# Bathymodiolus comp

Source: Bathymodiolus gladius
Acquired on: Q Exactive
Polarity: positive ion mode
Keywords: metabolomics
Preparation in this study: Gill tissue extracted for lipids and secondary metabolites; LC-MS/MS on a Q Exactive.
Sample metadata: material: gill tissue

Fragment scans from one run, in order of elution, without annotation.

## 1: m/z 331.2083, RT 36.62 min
331.2089=100.0
302.8670=20.5
284.8560=5.5
270.2700=11.9
269.2668=88.4
268.2636=12.2
258.8772=18.8
98.9846=21.5

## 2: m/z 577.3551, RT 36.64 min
577.3524=100.0
505.3318=4.7
497.2800=9.7
398.8197=2.1
227.9454=2.0
185.0771=1.8
184.0734=25.6
175.1088=2.0
104.1073=15.8
90.9772=2.0
77.0293=1.8
59.0501=2.0

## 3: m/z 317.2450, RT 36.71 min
317.2461=19.3
315.7336=4.7
303.8666=10.5
302.8668=78.2
288.8421=46.0
284.8563=18.1
277.9575=4.4
258.8773=100.0
256.2272=40.0
240.8673=19.5
223.1873=4.3
177.8197=4.3
172.9031=4.7
150.9176=4.8

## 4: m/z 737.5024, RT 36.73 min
737.5029=100.0
571.7839=2.1
90.9772=3.8
59.0499=3.7

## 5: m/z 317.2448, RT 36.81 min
303.8672=11.7
302.8669=84.1
288.8431=46.8
284.8559=21.0
259.8777=6.8
258.8771=100.0
256.2267=39.0
240.8662=19.2
226.8425=8.2

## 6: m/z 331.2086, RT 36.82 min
331.2089=100.0
302.8669=23.8
284.8559=5.8
270.2700=12.2
269.2668=87.3
268.2634=13.8
258.8771=18.5
98.9846=19.4

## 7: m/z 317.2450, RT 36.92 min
303.8695=9.7
302.8669=95.8
288.8428=43.8
284.8564=20.7
259.8774=11.6
258.8772=100.0
256.2269=31.9
240.8663=17.7
226.8435=4.0
178.8665=7.7

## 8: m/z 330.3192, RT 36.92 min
302.8671=11.5
269.2668=66.5
268.2634=100.0
258.8774=8.6
98.9846=11.8

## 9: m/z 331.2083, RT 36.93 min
331.2089=100.0
302.8669=21.7
284.8562=6.6
270.2699=12.9
269.2667=91.6
268.2635=12.0
258.8771=18.5
98.9846=23.4

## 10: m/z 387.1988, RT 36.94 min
387.1967=43.3
321.1411=11.2
292.9649=4.4
288.1502=4.7
287.1464=76.0
278.1123=4.8
275.9561=4.6
274.9528=100.0
263.0891=12.2
256.9416=18.2
247.0942=15.3
230.9638=4.5
212.9522=20.6
191.0318=5.4
149.0232=23.9
111.1170=4.1
69.0706=7.3
60.0815=7.1
59.0500=5.8
57.0707=7.3

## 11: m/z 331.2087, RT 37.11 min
331.2088=100.0
302.8668=23.8
284.8564=6.3
270.2698=13.5
269.2667=90.9
268.2633=14.1
258.8770=18.5
240.8665=3.8
98.9846=20.4

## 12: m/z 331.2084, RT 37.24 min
331.2089=100.0
302.8669=23.6
284.8561=5.2
270.2700=12.3
269.2667=90.7
268.2632=14.2
258.8773=18.0
98.9846=20.3

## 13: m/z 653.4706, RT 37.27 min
653.4730=100.0
578.4337=1.4
541.6106=1.5
513.0559=1.7
441.2603=2.9
438.2861=7.4
433.0920=1.4
278.9451=1.4
274.9535=2.2
182.8245=1.5
149.9033=1.2
133.0850=1.3
90.9773=2.3
89.0604=1.7
59.0500=3.1

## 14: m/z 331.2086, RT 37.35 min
331.2090=100.0
302.8670=24.0
284.8559=6.0
270.2699=13.8
269.2668=89.3
268.2635=13.6
258.8771=19.5
98.9846=21.7

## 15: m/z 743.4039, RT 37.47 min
714.3945=5.0
611.8566=4.9
419.1735=5.8
347.0437=6.9
329.0330=39.6
328.0364=10.3
306.0373=5.9
305.0327=100.0
304.0359=20.3
303.0349=19.1
287.0225=75.0
286.0261=7.9
285.0242=21.2
269.9972=7.9
269.0113=21.2
267.0156=5.0
263.0228=22.7
262.0272=6.0
257.0131=5.7
251.0008=5.3
245.0126=19.7
244.0143=5.2
227.9848=4.9
227.0020=25.0
185.9754=7.3
176.1540=4.5
150.9168=4.4
59.0499=10.9

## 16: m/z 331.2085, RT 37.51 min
331.2089=100.0
302.8669=24.7
284.8562=5.8
270.2698=13.7
269.2667=93.2
268.2634=13.7
258.8770=20.5
240.8666=3.8
98.9846=22.8

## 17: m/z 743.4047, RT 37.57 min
457.2283=5.1
347.0428=15.2
345.0445=5.1
329.0330=54.3
328.0356=13.6
327.0333=13.0
311.0222=6.0
305.0329=100.0
304.0357=21.0
303.0341=26.1
288.0050=13.4
287.0225=80.1
286.0271=21.7
285.0230=23.1
269.9960=18.1
269.0138=16.8
267.0130=6.8
263.0226=22.8
261.0249=6.0
257.0129=6.7
251.9860=6.7
245.0112=20.5
243.0137=6.7
239.0019=6.9
227.0015=26.0
225.0019=9.1
185.9745=10.1
184.9908=10.8

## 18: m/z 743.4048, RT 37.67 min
347.0423=5.7
329.0329=54.8
328.0365=14.2
327.0352=15.5
311.0202=5.2
305.0327=100.0
304.0374=23.2
303.0333=22.9
288.0065=17.5
287.0223=74.5
286.0250=19.3
285.0239=19.1
269.9973=13.4
269.0114=19.0
263.0229=23.2
257.0132=4.3
245.0112=12.0
244.0148=4.9
227.0016=18.4
225.0020=5.3
185.9747=5.7
184.9913=6.2
184.0742=4.9
90.9771=6.6
59.0499=5.9

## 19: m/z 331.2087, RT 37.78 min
331.2089=100.0
302.8668=24.1
284.8562=7.0
270.2698=11.9
269.2668=85.3
268.2634=13.1
258.8772=18.8
240.8666=3.8
98.9846=19.6

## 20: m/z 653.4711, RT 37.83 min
653.4725=100.0
573.4326=2.0
441.2567=2.6
438.2845=7.9
417.2131=1.5
257.8118=1.4
126.9403=1.2
94.0456=1.2
90.9774=2.1
89.0606=2.6
59.0499=6.5

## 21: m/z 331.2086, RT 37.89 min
331.2091=100.0
302.8670=22.4
284.8566=6.5
270.2700=14.8
269.2669=89.7
268.2637=12.8
258.8773=19.8
98.9846=21.2

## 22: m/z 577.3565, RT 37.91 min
577.3532=100.0
532.2318=10.6
531.2426=12.5
530.2329=2.2
505.3283=2.3
497.2764=8.8
470.1832=2.7
414.8965=1.9
272.8723=4.0
225.9438=2.1
224.9475=2.3
223.9460=3.3
222.9348=3.6
220.9359=2.3
184.0726=9.1
166.0094=1.9
104.1068=8.7
91.0577=2.2
90.9767=4.5
59.0495=2.3

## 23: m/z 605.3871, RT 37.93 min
605.3871=100.0
525.3085=1.9
449.0630=1.7
272.8761=1.3
270.1806=1.2
247.8249=1.3
170.0175=1.2
90.9768=2.7

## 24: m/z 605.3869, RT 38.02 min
605.3879=100.0
190.1596=1.5
129.9208=1.4
118.8406=1.2
90.9772=5.0
59.0497=1.2

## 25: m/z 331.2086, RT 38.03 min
331.2088=100.0
302.8666=23.0
284.8560=5.9
270.2697=13.9
269.2666=94.4
268.2633=14.6
258.8770=18.7
98.9845=19.3

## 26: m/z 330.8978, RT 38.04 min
302.8671=19.8
284.8562=4.6
270.2699=8.7
269.2668=100.0
268.2635=13.7
258.8772=16.1
98.9846=19.4

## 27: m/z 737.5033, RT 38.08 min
737.5023=100.0
613.4832=2.1
528.6454=2.2
377.8457=1.9
368.7400=2.3
309.1618=2.1
90.9771=3.3
70.0145=1.9
67.0593=15.6
62.9142=1.8
59.0499=4.1

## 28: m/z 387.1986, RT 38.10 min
387.1969=44.1
321.1417=13.9
297.1683=5.3
292.9631=5.3
288.1505=5.2
287.1464=80.4
278.1125=5.3
275.9562=5.4
274.9528=100.0
263.0886=14.1
256.9421=20.4
247.0938=17.8
230.9633=5.7
212.9524=22.9
149.0233=27.3
90.9772=5.6
69.0706=7.2
60.0816=7.9
59.0499=7.5
57.0706=6.3

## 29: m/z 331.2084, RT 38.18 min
331.2087=100.0
302.8667=24.2
284.8565=5.9
270.2696=12.8
269.2666=85.2
268.2630=13.4
258.8771=20.4
98.9845=20.8

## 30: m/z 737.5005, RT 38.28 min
737.5034=100.0
671.5463=2.4
524.1039=2.5
511.2928=3.1
264.1414=2.1
135.1599=2.9
93.9116=2.0
90.9772=3.2
64.0289=2.0
59.0498=8.0

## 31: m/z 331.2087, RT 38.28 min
331.2088=100.0
302.8669=24.7
284.8562=6.3
270.2698=12.2
269.2667=86.0
268.2633=12.6
258.8771=20.7
240.8665=3.5
98.9846=19.0

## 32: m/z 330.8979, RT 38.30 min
302.8669=19.2
284.8563=4.9
270.2699=9.8
269.2668=100.0
268.2635=14.4
258.8771=16.3
98.9846=20.4

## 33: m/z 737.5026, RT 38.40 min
737.5032=100.0
626.7877=2.6
613.6326=3.1
439.0666=2.7
339.2870=2.6
294.8591=2.2
190.8614=2.2
97.1277=2.2
90.9770=2.9
78.9332=2.1
66.9734=2.0
65.9527=2.4
59.0500=4.9

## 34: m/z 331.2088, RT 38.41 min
331.2090=100.0
302.8672=22.0
284.8559=6.1
270.2699=14.2
269.2668=90.8
268.2635=13.8
258.8772=19.0
98.9846=20.7

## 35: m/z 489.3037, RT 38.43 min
489.3006=100.0
446.2737=4.3
445.2697=7.7
433.2484=1.9
409.2300=4.6
378.1915=5.5
377.1875=43.1
362.7807=2.4
340.7971=1.8
336.8028=3.3
321.1250=18.1
265.0623=2.7
176.9924=6.0

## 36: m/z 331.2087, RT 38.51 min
331.2089=100.0
302.8669=24.5
284.8563=6.4
270.2699=12.3
269.2668=94.5
268.2635=14.2
258.8772=19.9
98.9846=17.4

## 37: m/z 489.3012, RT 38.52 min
489.3003=100.0
446.2718=5.1
445.2697=9.4
433.2502=1.5
409.2304=5.5
378.1885=2.7
377.1879=18.6
366.7753=1.9
364.7773=2.2
362.7807=2.4
340.7987=1.4
338.7989=1.0
336.8020=4.8
334.8026=1.9
321.1255=6.2
272.8732=0.9
176.9925=6.4
90.9769=1.6

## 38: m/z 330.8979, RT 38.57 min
302.8669=18.7
284.8563=4.9
270.2697=8.8
269.2667=100.0
268.2633=14.7
258.8773=14.1
98.9846=16.8

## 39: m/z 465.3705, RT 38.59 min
465.3701=100.0
448.3199=10.1
392.2914=6.9
385.2934=5.0
312.3260=36.6
294.3154=93.7
155.0100=5.5
59.0498=4.0
57.0706=5.0

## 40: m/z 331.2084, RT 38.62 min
331.2089=100.0
302.8668=24.9
284.8564=6.3
270.2699=12.8
269.2668=90.6
268.2634=14.3
258.8772=22.2
240.8667=3.8
98.9846=19.3

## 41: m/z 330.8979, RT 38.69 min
302.8669=19.1
284.8560=5.1
270.2700=9.0
269.2668=100.0
268.2634=15.6
258.8772=15.7
98.9846=18.7

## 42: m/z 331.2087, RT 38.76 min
331.2090=100.0
302.8669=23.4
284.8564=6.5
270.2700=12.4
269.2668=87.8
268.2635=12.7
258.8773=20.2
98.9846=18.3

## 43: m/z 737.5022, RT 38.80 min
737.5032=100.0
601.0440=2.4
490.8082=2.3
345.1764=4.8
300.8382=2.2
205.1038=1.9
90.9772=9.6
59.0500=4.3

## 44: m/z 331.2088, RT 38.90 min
331.2089=100.0
302.8670=22.9
284.8565=6.3
270.2698=13.1
269.2668=95.1
268.2634=14.3
258.8772=20.0
98.9846=19.1

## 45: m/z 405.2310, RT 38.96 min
405.2315=100.0
363.2754=1.8
362.2828=2.3
361.1363=1.4
336.8033=1.7
300.8676=1.6
256.8778=2.1
254.8795=1.5
120.9811=3.0
102.9706=6.9
84.9602=30.5
57.0705=1.5

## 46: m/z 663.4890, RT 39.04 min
383.2140=12.6
363.1871=12.5
347.1913=6.7
346.1804=6.1
345.2157=5.6
345.1768=100.0
343.1624=14.8
95.0861=4.7
90.9770=5.2
81.0703=5.7
71.0863=5.4
59.0499=6.0
57.0706=11.8

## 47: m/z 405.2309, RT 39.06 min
405.2313=100.0
345.2099=1.4
120.9810=1.9
102.9707=6.1
84.9602=30.9
66.9133=1.6

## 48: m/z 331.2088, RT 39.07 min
331.2090=100.0
302.8670=23.0
284.8563=5.3
270.2701=13.0
269.2668=87.6
268.2635=13.6
258.8771=18.5
98.9846=21.9

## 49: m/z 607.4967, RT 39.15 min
359.2475=52.6
342.2404=9.5
341.2359=100.0
323.2238=18.9
90.9769=7.2
59.0499=4.5

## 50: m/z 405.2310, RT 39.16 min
405.2316=100.0
363.2791=2.9
362.2814=3.8
361.1357=2.4
359.2273=1.2
345.2109=2.0
336.8010=2.1
325.2715=1.2
300.8686=1.9
298.8720=1.6
256.8788=2.2
254.8800=1.7
120.9811=3.0
102.9707=6.4
95.0859=1.4
84.9602=27.8
81.0705=1.3
71.0862=1.3
57.0706=2.0

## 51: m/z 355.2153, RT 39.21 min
355.2147=30.1
342.2393=7.0
341.2361=83.7
323.2242=18.2
321.1411=4.1
285.0097=5.0
262.2532=4.2
120.9811=8.1
102.9706=22.1
91.0579=8.3
84.9602=100.0
57.0707=5.2
